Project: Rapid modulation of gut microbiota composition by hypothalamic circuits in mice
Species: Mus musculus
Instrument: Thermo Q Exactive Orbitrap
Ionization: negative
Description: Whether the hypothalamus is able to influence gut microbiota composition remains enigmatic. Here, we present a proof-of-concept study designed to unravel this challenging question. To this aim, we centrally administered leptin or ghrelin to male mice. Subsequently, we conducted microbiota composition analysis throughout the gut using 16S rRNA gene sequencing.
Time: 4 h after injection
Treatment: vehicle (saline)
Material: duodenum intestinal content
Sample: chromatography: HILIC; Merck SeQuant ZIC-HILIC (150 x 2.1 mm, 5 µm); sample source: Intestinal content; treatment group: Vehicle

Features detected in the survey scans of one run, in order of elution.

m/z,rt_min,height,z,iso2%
216.8845,22.69,4.1e4,-,-
343.8937,22.69,3.9e4,-,-
125.8741,22.69,3.4e4,-,-
183.8491,22.74,6.5e4,-,-
126.0210,22.74,4.8e4,-,-
239.9041,22.74,4.3e4,-,-
186.0781,22.74,3.7e4,-,-
138.8613,22.74,3.6e4,-,-
182.9972,22.80,9.1e4,-,-
199.8875,22.80,7.7e4,-,-
91.9907,22.80,6.0e4,-,-
182.8975,22.80,4.9e4,-,-
235.9264,22.80,4.1e4,-,-
118.9053,22.80,4.1e4,-,-
144.0464,22.80,3.8e4,-,-
316.8747,22.80,3.2e4,-,-
190.9293,22.85,7.4e5,-,-
165.0415,22.85,2.8e5,-,-
258.9156,22.85,1.4e5,-,-
265.8770,22.85,5.9e4,-,-
170.8849,22.85,5.0e4,-,-
295.2277,22.85,5.0e4,-,-
209.9197,22.85,4.2e4,-,-
246.9880,22.85,3.9e4,-,-
281.2480,22.85,3.4e4,-,-
243.0624,22.85,2.6e4,-,-
68.9958,22.90,3.6e5,-,-
146.9398,22.90,2.7e5,-,-
188.8955,22.90,8.4e4,-,-
403.3068,22.90,7.0e4,-,-
187.8736,22.90,6.8e4,-,-
116.9085,22.90,6.1e4,-,-
178.9213,22.90,5.3e4,-,-
62.9854,22.90,5.0e4,-,-
317.8309,22.90,3.7e4,-,-
275.9059,22.96,8.5e4,-,-
159.0311,22.96,5.7e4,-,-
191.8628,22.96,4.5e4,-,-
218.9828,22.96,3.6e4,-,-
185.0575,22.96,3.6e4,-,-
96.0100,23.01,5.1e4,-,-
154.0635,23.01,4.5e4,-,-
82.9466,23.06,4.8e4,-,-
160.0414,23.06,4.2e4,-,-
206.9222,23.06,3.9e4,-,-
143.0724,23.06,3.6e4,-,-
90.9811,23.12,4.1e5,-,-
92.9754,23.12,2.2e5,-,-
88.9886,23.12,5.7e4,-,-
289.9019,23.12,5.0e4,-,-
214.9540,23.12,4.3e4,-,-
180.0675,23.12,3.7e4,-,-
189.0415,23.12,3.7e4,-,-
90.9946,23.17,1.3e5,-,-
159.0674,23.17,4.2e4,-,-
175.0257,23.22,5.7e4,-,-
91.0275,23.28,4.2e5,-,-
114.9911,23.33,6.1e4,-,-
139.0049,23.33,4.6e4,-,-
155.0474,23.33,4.0e4,-,-
312.0949,23.38,4.3e5,-,-
68.9958,23.38,3.4e5,-,-
157.0129,23.38,3.2e5,-,-
315.8333,23.38,6.2e4,-,-
255.9216,23.38,3.6e4,-,-
179.9036,23.38,3.2e4,-,-
271.2273,23.38,3.2e4,-,-
171.9873,23.38,2.9e4,-,-
75.0090,23.44,5.5e5,-,-
248.9605,23.44,1.1e5,-,-
183.8492,23.44,6.7e4,-,-
135.9220,23.44,6.1e4,-,-
316.9212,23.44,5.8e4,-,-
129.0319,23.44,5.3e4,-,-
238.9319,23.44,5.0e4,-,-
159.9874,23.44,4.5e4,-,-
130.9934,23.44,4.1e4,-,-
292.9868,23.44,3.8e4,-,-
248.8870,23.44,3.5e4,-,-
73.0296,23.44,3.5e4,-,-
132.0313,23.44,3.3e4,-,-
118.0240,23.44,3.3e4,-,-
118.9053,23.49,4.0e4,-,-
62.9854,23.49,3.7e4,-,-
141.0317,23.49,2.7e4,-,-
179.0571,23.54,4.7e5,-,-
165.0415,23.54,2.8e5,-,-
148.0449,23.54,1.5e5,-,-
239.0775,23.54,1.1e5,-,-
226.0654,23.54,1.1e5,-,-
142.9829,23.54,5.8e4,-,-
88.0412,23.54,3.7e4,-,-
181.0377,23.54,3.6e4,-,-
224.0781,23.60,7.7e4,-,-
201.1251,23.60,6.1e4,-,-
115.0161,23.60,5.4e4,-,-
248.0777,23.60,3.3e4,-,-
164.9580,23.65,4.1e4,-,-
209.9196,23.70,1.6e5,-,-
103.0410,23.70,1.5e5,-,-
